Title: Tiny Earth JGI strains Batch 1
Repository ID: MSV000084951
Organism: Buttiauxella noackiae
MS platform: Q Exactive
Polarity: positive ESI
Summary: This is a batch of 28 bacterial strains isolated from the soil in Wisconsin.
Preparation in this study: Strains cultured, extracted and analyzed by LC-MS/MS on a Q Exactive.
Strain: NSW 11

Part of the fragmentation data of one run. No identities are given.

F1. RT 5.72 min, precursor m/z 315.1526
261.1287:13 244.1704:10 244.1342:23 229.1594:16 183.1532:6 147.1159:6 147.0796:10 136.0787:20 130.0679:5 129.1051:23 120.0836:9 116.0733:8 115.0893:4 110.0739:23 104.0554:7 86.0988:27 84.0831:31 84.0468:7 72.0829:13 71.0706:4 70.0673:100 56.0515:6

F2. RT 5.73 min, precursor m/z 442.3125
261.1291:5 244.1345:23 229.1597:21 183.1534:5 147.0797:11 136.0788:23 130.0529:5 129.1053:19 120.0837:4 110.0741:16 86.0989:18 84.0832:31 84.0468:6 72.0830:9 71.0707:4 70.0674:100

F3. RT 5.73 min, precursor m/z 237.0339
233.1330:5 229.1591:4 197.1325:16 181.1008:37 169.1370:5 155.0847:10 137.0818:4 136.0785:52 129.1050:6 120.0835:4 116.0732:4 110.0738:5 107.0517:12 98.0625:8 86.0987:12 84.0830:9 72.0828:12 71.0705:5 70.0672:100

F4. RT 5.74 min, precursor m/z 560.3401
261.1292:5 244.1707:8 244.1347:34 229.1599:29 217.1232:6 197.1331:4 183.1535:5 169.1375:4 147.0798:8 136.0789:10 129.1054:18 120.0838:4 110.0741:19 104.0556:6 86.0989:16 84.0833:27 72.0831:7 71.0708:4 70.0674:100

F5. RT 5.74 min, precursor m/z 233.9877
197.1325:22 181.1008:34 169.1370:6 155.0847:9 137.0818:4 136.0785:49 129.1051:6 124.1148:4 116.0733:4 110.0738:4 107.0517:11 98.0625:8 86.0987:10 84.0830:9 72.0828:14 71.0705:4 70.0672:100

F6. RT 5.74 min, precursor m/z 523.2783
359.0993:6 341.2256:5 314.1778:5 261.1292:7 245.1367:5 244.1708:10 244.1347:41 233.1337:4 230.1639:4 230.1187:4 229.1599:38 217.1232:6 197.1330:5 183.1535:6 169.1375:4 147.0798:9 136.0789:11 129.1054:24 120.0838:5 110.0741:25 104.0556:6 86.0989:18 84.0833:30 84.0469:5 72.0831:8 71.0708:4 70.0674:100

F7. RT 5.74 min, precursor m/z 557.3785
359.0993:5 261.1292:5 245.1372:4 244.1708:8 244.1347:35 233.1338:4 229.1599:26 217.1234:6 197.1331:4 183.1535:5 169.1375:5 147.0798:9 136.0789:9 129.1054:19 120.0838:4 110.0742:21 104.0556:6 86.0989:15 84.0833:29 72.0831:6 71.0708:4 70.0674:100

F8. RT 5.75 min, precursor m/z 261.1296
261.1295:97 244.1711:6 244.1349:19 233.1339:8 229.1601:8 229.1059:4 181.1015:40 155.0852:13 154.0774:4 147.0799:5 137.0823:5 136.0790:68 129.1055:8 125.0742:6 120.0839:4 116.0736:5 110.0742:6 107.0520:20 98.0628:9 86.0990:11 84.0833:11 72.0832:5 71.0709:4 70.0675:100

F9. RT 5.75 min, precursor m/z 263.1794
261.1282:48 244.1338:9 233.1329:5 181.1008:19 155.0846:10 137.0818:5 136.0785:55 129.1050:6 110.0738:6 107.0516:17 98.0625:8 86.0987:9 84.0830:11 72.0828:5 71.0705:4 70.0672:100

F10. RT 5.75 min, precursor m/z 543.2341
359.0992:7 314.1778:4 261.1292:7 245.1371:5 244.1708:9 244.1347:42 233.1338:5 230.1188:5 229.1599:28 217.1234:6 197.1331:4 183.1535:6 169.1375:4 147.0799:9 136.0789:10 129.1054:19 120.0838:4 110.0742:23 104.0556:6 86.0990:15 84.0833:29 72.0831:6 70.0674:100 56.0516:5

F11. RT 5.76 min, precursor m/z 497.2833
359.0992:6 261.1293:8 244.1708:7 244.1347:33 229.1599:33 217.1234:5 183.1535:6 169.1375:4 147.0798:8 136.0789:9 129.1054:22 120.0838:4 110.0742:22 104.0556:7 86.0990:19 84.0833:30 84.0469:5 72.0831:8 71.0708:4 70.0674:100 56.0516:4

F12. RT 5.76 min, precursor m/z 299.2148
261.1279:29 244.1336:7 155.0846:9 154.0767:4 136.0784:50 129.1049:6 110.0738:6 107.0516:22 98.0624:9 86.0986:7 84.0830:12 72.0828:4 70.0672:100

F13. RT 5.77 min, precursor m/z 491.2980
359.0988:5 261.1291:8 244.1708:5 244.1347:27 229.1599:22 183.1535:4 147.0798:7 136.0789:9 129.1054:22 120.0838:4 116.0736:4 110.0742:26 104.0556:5 86.0990:19 84.0833:30 84.0469:6 72.0831:8 71.0708:4 70.0674:100 56.0516:5

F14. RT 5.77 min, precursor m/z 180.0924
169.1370:5 155.0846:6 136.0785:34 132.9611:7 107.0516:6 98.9778:59 86.0987:9 84.0831:9 72.0829:16 71.0706:4 70.0672:100

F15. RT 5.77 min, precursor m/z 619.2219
559.3359:5 359.0993:11 317.0879:9 314.1779:5 299.2143:5 281.2035:6 261.1293:10 245.1374:6 244.1704:5 244.1348:56 233.1338:8 229.1599:23 217.1232:7 197.1331:6 185.0965:5 183.1535:7 181.1378:5 169.1375:6 147.0799:10 136.0789:10 129.1054:20 110.0742:13 104.0556:7 86.0990:13 84.0833:49 72.0831:7 70.0675:100 56.0516:6

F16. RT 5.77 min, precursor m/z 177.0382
173.9648:4 169.1372:6 159.0000:4 155.0849:7 136.0787:39 132.9613:8 129.1052:4 116.0734:4 107.0518:7 98.9779:73 98.0627:4 86.0988:10 84.0832:9 72.0830:16 71.0707:4 70.0673:100

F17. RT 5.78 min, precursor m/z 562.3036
559.3356:5 359.0990:8 317.0876:5 261.1290:9 245.1371:5 244.1707:10 244.1346:45 233.1335:6 229.1597:23 217.1232:5 197.1330:4 183.1534:5 169.1374:5 147.0798:11 136.0788:10 129.1053:19 120.0837:4 110.0741:22 104.0556:6 86.0989:12 84.0832:34 72.0830:6 70.0674:100 56.0515:5

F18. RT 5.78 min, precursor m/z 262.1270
244.1342:14 233.1333:8 229.1594:4 181.1010:25 155.0848:13 154.0770:5 147.0796:5 147.0472:4 137.0820:5 136.0786:63 129.1052:6 110.0739:6 107.0518:22 98.0626:9 86.0988:8 84.0831:10 71.0706:4 70.0673:100

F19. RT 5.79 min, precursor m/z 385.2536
261.1285:13 244.1702:5 244.1341:18 229.1593:8 147.0795:11 136.0786:12 130.0527:4 129.1051:16 120.0835:4 110.0739:24 86.0987:12 84.0831:37 84.0467:6 72.0829:7 71.0706:5 70.0673:100 56.0514:5

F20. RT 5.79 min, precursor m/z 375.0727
261.1284:14 244.1701:5 244.1340:21 229.1592:10 183.1531:4 147.1158:4 147.0795:12 136.0786:11 130.0527:5 129.1051:17 120.0835:4 110.0739:22 86.0987:12 84.0830:35 84.0467:5 72.0829:7 71.0706:4 70.0672:100 56.0514:5

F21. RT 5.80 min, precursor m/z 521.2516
359.0992:9 317.0878:4 314.1779:4 280.1031:6 261.1292:11 245.1371:5 244.1708:11 244.1347:51 233.1337:5 230.1188:5 229.1599:32 217.1233:5 197.1331:5 183.1535:6 169.1375:4 147.0799:10 136.0789:10 129.1054:21 120.0838:4 110.0742:28 104.0556:5 86.0990:16 84.0833:31 84.0469:4 72.0831:7 71.0708:4 70.0674:100 56.0516:5

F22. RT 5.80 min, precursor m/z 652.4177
504.2563:6 359.0995:14 317.0880:13 314.1780:5 280.1032:5 261.1294:10 245.1377:10 244.1701:5 244.1348:99 233.1339:7 229.1600:4 227.1078:5 226.1238:5 217.1232:7 197.1332:8 183.1536:7 181.1379:6 169.1376:8 147.0799:17 136.0790:10 129.1055:16 120.0839:5 110.0742:15 86.0990:11 84.0833:27 72.0831:7 70.0675:100 56.0516:9

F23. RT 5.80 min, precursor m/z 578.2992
359.0989:8 317.0876:6 280.1030:4 261.1291:7 245.1373:5 244.1705:5 244.1346:44 233.1336:6 229.1598:15 217.1231:4 197.1330:4 183.1534:5 169.1375:4 147.0798:11 136.0789:8 129.1053:19 110.0741:33 104.0556:6 86.0989:13 84.0833:42 72.0831:6 71.0708:4 70.0674:100 56.0515:8

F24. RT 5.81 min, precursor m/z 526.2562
359.0990:8 317.0876:5 280.1029:6 261.1291:8 245.1373:5 244.1706:9 244.1346:45 233.1336:5 230.1186:5 229.1598:26 217.1233:5 197.1330:4 183.1534:5 147.0798:10 136.0788:10 129.1053:22 120.0837:4 110.0741:27 104.0556:6 86.0989:15 84.0832:35 72.0831:7 71.0707:4 70.0674:100 56.0515:6

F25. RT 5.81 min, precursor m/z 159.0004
159.0000:8 155.0850:8 137.0821:4 136.0788:47 132.9614:8 129.1053:5 116.0735:5 107.0518:5 98.9780:93 86.0989:9 84.0832:10 72.0830:13 71.0707:4 70.0674:100

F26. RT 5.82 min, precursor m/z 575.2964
359.0987:7 317.0874:6 280.1030:6 261.1292:6 245.1375:4 244.1347:39 233.1336:5 229.1599:12 217.1232:4 183.1535:4 147.0799:11 136.0789:8 129.1054:18 110.0742:31 104.0557:5 86.0990:13 84.0833:43 72.0831:6 71.0708:4 70.0675:100 56.0516:9

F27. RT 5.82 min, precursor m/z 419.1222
261.1286:7 244.1341:23 229.1594:11 147.0795:15 136.0786:13 130.0528:6 129.1051:15 110.0739:13 86.0988:11 84.0831:35 84.0467:5 72.0829:7 71.0706:4 70.0673:100

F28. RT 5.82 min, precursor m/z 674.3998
504.2566:7 375.0720:5 359.0995:16 343.1219:5 335.0989:5 317.0880:17 281.2036:5 280.1032:9 261.1294:11 245.1379:10 244.1348:100 233.1339:7 227.1079:5 197.1332:7 183.1536:6 181.1378:6 169.1376:7 147.0799:17 136.0790:8 129.1055:10 110.0742:8 86.0990:7 84.0833:24 72.0831:5 70.0675:66

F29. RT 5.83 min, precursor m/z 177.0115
155.0849:7 136.0787:41 107.0518:6 98.9779:37 98.0626:4 86.0988:6 84.0832:8 72.0829:9 71.0706:4 70.0673:100

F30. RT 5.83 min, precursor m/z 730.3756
504.2564:8 375.0719:6 359.0994:9 343.1214:4 317.0879:6 299.2144:5 281.2035:6 280.1031:8 261.1293:12 245.1385:10 244.1347:100 233.1338:8 227.1081:5 197.1331:4 183.1535:5 181.1378:6 169.1375:5 147.0799:17 136.0789:6 129.1054:10 110.0742:6 86.0990:5 84.0833:28 70.0675:54

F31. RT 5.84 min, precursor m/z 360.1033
299.0757:5 261.1282:18 244.1699:6 244.1339:18 229.1591:7 147.1158:4 147.0794:10 136.0785:9 129.1050:16 120.0834:4 110.0738:23 86.0987:12 84.0830:35 84.0467:5 72.0828:7 71.0705:5 70.0672:100 56.0514:6

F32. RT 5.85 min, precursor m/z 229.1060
197.1328:13 181.1011:16 155.0849:12 137.0820:5 136.0787:64 107.0518:14 98.0626:10 86.0988:4 84.0831:5 72.0830:6 71.0706:4 70.0673:100

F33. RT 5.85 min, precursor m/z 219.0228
197.1328:9 181.1012:18 155.0850:8 136.0788:46 107.0519:9 98.0627:6 84.0832:9 72.0830:6 71.0707:4 70.0674:100

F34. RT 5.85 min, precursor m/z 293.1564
261.1283:19 155.0849:7 136.0786:42 107.0518:18 98.0626:9 91.0567:6 84.0831:11 71.0706:4 70.0673:100

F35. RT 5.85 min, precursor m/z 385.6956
261.1284:7 244.1700:5 244.1339:12 229.1592:5 147.1158:4 147.0795:8 136.0786:8 129.1051:15 120.0835:4 110.0739:28 86.0987:9 84.0831:36 84.0467:5 72.0829:6 71.0706:5 70.0673:100 56.0514:7

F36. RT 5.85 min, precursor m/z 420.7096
359.0980:4 280.1021:6 261.1284:9 244.1340:26 229.1592:12 183.1530:4 147.0794:15 136.0785:14 130.0527:6 129.1050:16 110.0738:16 86.0987:12 84.0830:34 84.0467:6 72.0829:8 71.0706:4 70.0672:100 56.0514:4

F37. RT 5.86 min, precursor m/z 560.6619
359.0990:7 317.0876:6 280.1029:7 261.1291:7 245.1371:5 244.1707:12 244.1346:46 233.1337:5 229.1598:23 217.1385:4 217.1232:5 197.1330:5 183.1535:5 169.1374:5 147.1161:5 147.0798:10 136.0788:9 129.1053:19 120.0837:4 110.0741:36 104.0556:5 86.0989:12 84.0832:36 72.0831:5 71.0707:4 70.0674:100 56.0515:8

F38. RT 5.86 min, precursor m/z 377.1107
261.1281:5 244.1699:8 244.1337:15 229.1590:8 183.1529:4 147.1157:6 147.0793:9 136.0784:8 130.0889:4 129.1049:16 120.0834:5 110.0737:30 86.0986:10 84.0830:36 84.0466:5 72.0828:6 71.0705:4 70.0672:100 56.0514:7

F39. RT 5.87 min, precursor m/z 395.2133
261.1284:5 244.1700:5 244.1339:18 229.1592:8 147.0794:10 136.0785:9 129.1050:16 120.0835:4 110.0738:29 86.0987:11 84.0830:36 84.0467:6 72.0829:7 71.0706:5 70.0672:100 56.0514:6

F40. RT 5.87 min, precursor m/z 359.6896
261.1282:5 244.1699:9 244.1338:18 229.1591:7 183.1529:5 147.1157:6 147.0794:10 136.0785:9 130.0889:5 129.1049:17 120.0834:5 116.0732:5 110.0738:30 86.0986:11 84.0830:35 84.0467:5 72.0828:7 71.0705:4 70.0672:100 56.0514:7

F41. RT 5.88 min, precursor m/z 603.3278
559.3361:6 314.1780:5 299.2144:5 281.2035:6 261.1293:9 245.1377:6 244.1348:56 233.1338:8 229.1599:23 217.1234:7 197.1331:7 183.1536:8 181.1378:5 169.1376:7 147.0799:11 136.0789:10 129.1054:22 120.0838:5 110.0742:23 104.0557:7 86.0990:12 84.0833:56 72.0831:8 71.0708:4 70.0675:100 56.0516:14

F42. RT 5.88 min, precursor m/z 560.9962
261.1290:5 245.1369:5 244.1706:13 244.1345:43 233.1336:5 229.1597:24 227.1189:4 217.1384:5 217.1231:5 197.1329:5 183.1534:5 169.1374:5 147.1161:5 147.0797:11 136.0788:9 129.1053:21 120.0837:5 110.0741:50 104.0556:5 86.0989:14 84.0832:35 72.0830:6 71.0707:4 70.0674:100 56.0515:8

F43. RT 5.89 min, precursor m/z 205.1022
198.1361:4 197.1326:41 183.1531:5 182.1045:7 181.1010:69 169.1372:8 155.0849:5 136.0787:30 132.9612:6 129.1052:8 125.0738:4 124.1150:4 120.0836:5 116.0734:7 110.0740:7 107.0518:4 98.9779:23 98.0626:6 86.0988:12 84.0831:16 72.0829:18 71.0706:4 70.0673:100

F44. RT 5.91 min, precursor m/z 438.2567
244.1703:5 244.1342:22 229.1594:11 147.0796:11 136.0787:17 130.0528:5 129.1051:17 120.0836:4 110.0740:25 86.0988:16 84.0831:32 84.0468:7 72.0829:10 71.0706:4 70.0673:100 56.0515:4

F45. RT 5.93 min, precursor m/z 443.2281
244.1704:5 244.1343:18 229.1595:12 147.0796:9 136.0787:20 129.1052:17 120.0836:4 110.0740:23 101.0736:4 86.0988:17 84.0832:28 84.0468:7 72.0830:12 71.0707:4 70.0673:100 56.0515:4

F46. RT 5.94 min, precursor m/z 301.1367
261.1282:7 244.1700:11 244.1339:9 229.1591:6 183.1530:5 147.1158:7 147.0794:4 136.0785:22 130.0890:5 129.1050:18 120.0835:6 116.0732:9 110.0738:29 107.0517:6 86.0987:12 84.0830:29 84.0467:5 72.0828:8 71.0705:5 70.0672:100 56.0514:7

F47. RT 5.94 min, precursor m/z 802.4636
802.4634:8 504.2572:5 428.2238:5 261.1297:5 245.1368:6 244.1712:18 244.1350:52 233.1341:5 229.1602:5 227.1083:5 226.1604:6 226.1239:6 217.1389:9 203.1076:8 197.1333:5 183.1538:7 147.1164:5 147.0800:12 136.0791:12 129.1056:25 120.0840:5 115.0897:5 110.0743:32 86.0990:11 84.0834:35 72.0832:7 71.0708:4 70.0675:100

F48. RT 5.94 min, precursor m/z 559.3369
244.1709:20 244.1347:30 229.1598:19 226.1602:5 217.1385:6 217.1233:5 197.1330:5 169.1375:4 147.1162:7 147.0798:8 136.0789:7 129.1054:22 120.0838:5 110.0741:42 104.0556:5 86.0989:11 84.0833:27 72.0831:6 71.0708:4 70.0674:100

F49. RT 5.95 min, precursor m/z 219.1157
198.1362:5 197.1327:45 183.1532:4 182.1045:7 181.1010:55 169.1372:11 147.1160:5 136.0787:17 130.0892:4 130.0681:4 129.1051:14 125.0738:5 124.1150:6 120.0836:8 116.0734:11 110.0740:15 98.9779:9 98.0626:5 86.0988:13 84.0831:23 84.0468:5 72.0829:22 71.0706:4 70.0673:100 56.0515:6

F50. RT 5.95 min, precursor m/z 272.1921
261.1281:10 244.1700:13 244.1338:7 229.1590:5 183.1529:4 181.1008:12 147.1157:8 136.0784:23 130.0890:5 129.1050:18 120.0834:6 116.0732:10 110.0738:24 107.0516:4 86.0987:13 84.0830:28 84.0467:6 72.0828:8 71.0705:4 70.0672:100 56.0514:7

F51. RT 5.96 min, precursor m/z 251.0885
244.1700:16 244.1339:8 229.1591:6 226.1592:4 217.1378:4 183.1529:5 181.1008:45 147.1157:9 136.0784:26 130.0890:5 130.0679:6 129.1050:20 125.0736:6 120.0834:7 116.0732:14 115.0892:4 110.0738:25 107.0516:5 104.0553:5 86.0986:16 84.0830:28 84.0466:6 72.0828:9 71.0705:4 70.0672:100 56.0514:7
